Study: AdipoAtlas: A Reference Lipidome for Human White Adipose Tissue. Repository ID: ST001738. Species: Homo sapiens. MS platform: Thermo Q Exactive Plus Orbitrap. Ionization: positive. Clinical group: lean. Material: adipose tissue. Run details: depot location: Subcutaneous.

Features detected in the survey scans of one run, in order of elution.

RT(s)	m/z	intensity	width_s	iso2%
937	549.392	1.4e6	12	-
937	214.084	1.3e6	7	-
937	223.096	9.4e5	4	-
937	533.418	5.8e6	12	7
938	781.557	3.9e6	13	-
938	529.466	7.9e5	12	-
938	550.395	5.0e5	12	21
939	494.493	1.2e6	11	7
939	802.535	1.1e6	13	-
939	516.475	7.5e5	9	-
940	141.000	4.1e6	9	-
940	159.011	1.5e6	6	-
942	449.396	7.8e5	11	-
943	804.551	1.2e6	13	-
943	660.516	8.4e5	10	-
944	783.572	4.9e6	21	-
944	549.412	6.0e5	8	-
945	1199.773	1.1e6	7	29
945	1215.747	8.4e5	7	40
945	214.085	1.5e6	13	-
946	141.000	4.2e6	3	-
946	177.055	1.9e6	13	-
946	215.089	1.3e6	19	-
946	214.095	1.1e6	19	-
946	217.089	9.9e5	104	-
946	1194.818	2.5e6	9	33
946	544.457	9.7e5	11	-
947	214.084	1.4e6	10	-
949	146.980	4.1e6	11	-
949	226.951	2.1e6	32	-
949	149.023	2.0e6	23	-
949	220.934	7.9e5	25	-
949	718.538	1.5e6	17	14
950	559.433	5.7e6	18	-
950	768.553	1.4e6	12	-
950	719.569	1.3e6	16	-
950	468.336	1.1e6	13	-
950	159.011	1.6e6	10	-
951	560.437	2.0e6	17	-
951	769.556	6.5e5	12	-
951	284.295	6.1e5	24	-
951	720.573	5.9e5	14	-
952	452.362	3.8e6	16	-
952	519.441	3.5e6	9	8
952	159.011	1.6e6	5	-
952	575.407	1.3e6	17	-
953	445.367	3.7e6	10	5
954	103.956	1.2e6	11	-
956	1024.677	6.9e5	11	26
956	114.092	1.5e6	29	-
956	1046.659	6.4e5	7	20
958	146.980	3.8e6	7	-
958	223.096	1.0e6	60	-
960	532.470	2.2e6	8	6
960	786.524	5.5e5	10	-
961	159.011	1.6e6	3	-
961	585.449	8.3e5	7	13
961	647.539	6.7e5	9	-
962	214.084	1.4e6	9	-
963	510.488	2.8e6	10	7
963	118.065	2.2e6	192	-
963	492.477	1.3e6	10	8
963	431.383	5.7e5	4	-
963	759.587	4.1e6	6	10
963	742.560	1.6e6	7	-
964	103.956	1.2e6	40	-
964	551.503	6.7e5	6	-
964	794.568	6.3e5	18	-
964	569.541	5.7e5	6	-
964	184.073	4.0e6	2	-
964	146.980	3.8e6	6	-
964	580.493	2.9e6	9	9
964	764.542	2.8e6	5	9
964	809.588	2.0e6	9	7
964	339.289	1.7e6	7	-
964	413.378	1.0e6	9	-
964	125.986	9.8e5	13	-
964	691.574	9.3e5	6	10
964	545.456	6.5e5	9	-
964	797.529	5.4e5	6	23
965	740.558	2.4e6	11	-
965	368.388	2.0e6	10	4
965	217.089	9.6e5	14	-
965	236.071	9.2e5	7	-
966	703.606	8.7e5	2	-
966	232.120	8.2e5	280	-
966	770.569	2.0e6	11	13
967	159.011	1.7e6	8	-
967	559.489	6.1e5	9	-
967	214.095	1.2e6	31	-
967	872.123	5.3e5	3	-
968	125.000	2.2e6	4	-
969	726.057	4.7e6	11	-
969	102.092	2.5e6	9	-
969	722.547	2.1e6	9	-
969	703.607	2.0e6	6	-
969	371.264	1.8e6	9	-
969	558.485	1.4e6	11	-
969	884.606	6.8e5	7	-
969	757.042	5.9e5	7	-
969	519.496	5.7e5	11	-
969	104.107	5.3e5	11	-
969	370.355	2.7e6	15	-
969	703.549	1.9e6	2	-
970	125.000	2.4e6	2	-
970	537.507	1.3e6	11	-
971	118.065	1.8e6	4	-
971	214.084	1.3e6	10	-
971	723.885	6.6e5	2	-
971	1073.831	6.3e5	8	-
972	832.584	5.1e6	15	19
972	125.000	3.1e6	4	-
972	858.600	1.3e6	13	19
972	728.566	1.3e6	11	-
972	175.891	1.3e6	14	-
972	704.610	1.0e6	9	-
972	536.504	3.4e6	11	-
972	118.065	2.3e6	6	-
972	862.624	5.4e5	11	-
973	741.530	2.9e6	16	9
973	1428.123	2.0e6	11	48
973	518.493	1.4e6	12	-
973	704.545	1.2e6	10	-
973	176.142	5.3e5	14	-
973	371.358	5.2e5	12	-
973	1426.118	5.1e5	4	-
973	703.549	2.5e6	4	-
973	790.574	2.4e6	15	-
973	1076.840	1.9e6	8	-
973	828.551	1.5e6	16	-
973	445.367	5.8e5	12	-
973	776.580	5.3e5	9	-
974	1428.624	7.6e5	7	-
974	703.524	7.6e5	12	-
975	791.577	1.3e6	16	-
975	185.077	8.9e5	8	-
976	146.980	3.6e6	15	-
976	114.092	1.3e6	15	-
977	214.084	1.0e6	6	-
978	361.273	1.0e6	11	-
978	743.593	5.9e5	8	-
979	1409.104	1.1e6	7	41
979	760.628	4.8e6	10	11
979	118.065	2.0e6	7	-
979	544.303	1.9e6	12	-
979	1441.214	1.1e6	8	46
979	526.293	6.3e5	9	-
980	793.543	2.2e6	13	-
980	149.023	1.9e6	21	-
980	177.055	1.9e6	49	-
980	737.640	1.6e6	11	-
980	729.523	1.1e6	9	-
980	743.092	6.2e5	10	-
980	790.536	5.3e5	12	-
980	141.000	4.8e6	2	-
980	214.084	1.2e6	10	-
981	160.023	6.5e5	70	-
981	105.954	5.8e5	16	-
981	728.519	2.7e6	9	-
981	114.092	1.2e6	4	-
981	232.119	7.1e5	14	-
983	764.522	7.2e5	9	-
984	1435.120	1.0e6	10	-
984	740.046	9.2e5	8	-
984	603.534	6.6e5	8	-
984	748.527	7.2e5	15	-
985	751.571	6.3e5	13	-
986	770.509	8.8e5	12	-
986	822.522	1.2e6	10	-
986	1436.124	9.5e5	12	-
986	732.597	5.8e5	15	-
986	739.597	5.2e5	8	-
987	792.589	1.3e6	13	-
987	782.606	8.2e5	3	-
987	732.581	5.8e5	5	-
988	741.562	1.3e6	13	-
988	732.587	1.1e6	8	-
988	1464.100	8.3e5	11	53
989	141.000	4.5e6	6	-
989	118.065	2.2e6	77	-
989	214.084	1.2e6	10	-
989	214.095	1.2e6	15	-
989	740.559	2.5e6	13	-
990	782.603	1.2e6	8	-
990	159.030	9.4e5	42	-
991	766.574	2.6e6	16	12
991	722.511	1.3e6	11	-
991	782.538	1.0e6	4	-
991	779.543	1.0e6	13	-
991	793.592	6.6e5	15	-
991	183.136	5.4e5	13	-
991	114.092	1.2e6	25	-
991	606.509	8.6e5	11	-
991	195.640	7.9e5	12	-
992	144.982	5.1e6	3	-
992	786.580	1.2e6	7	-
992	160.023	5.9e5	6	-
992	821.527	5.0e5	12	-
993	100.076	5.7e6	4	-
993	811.593	3.1e6	12	-
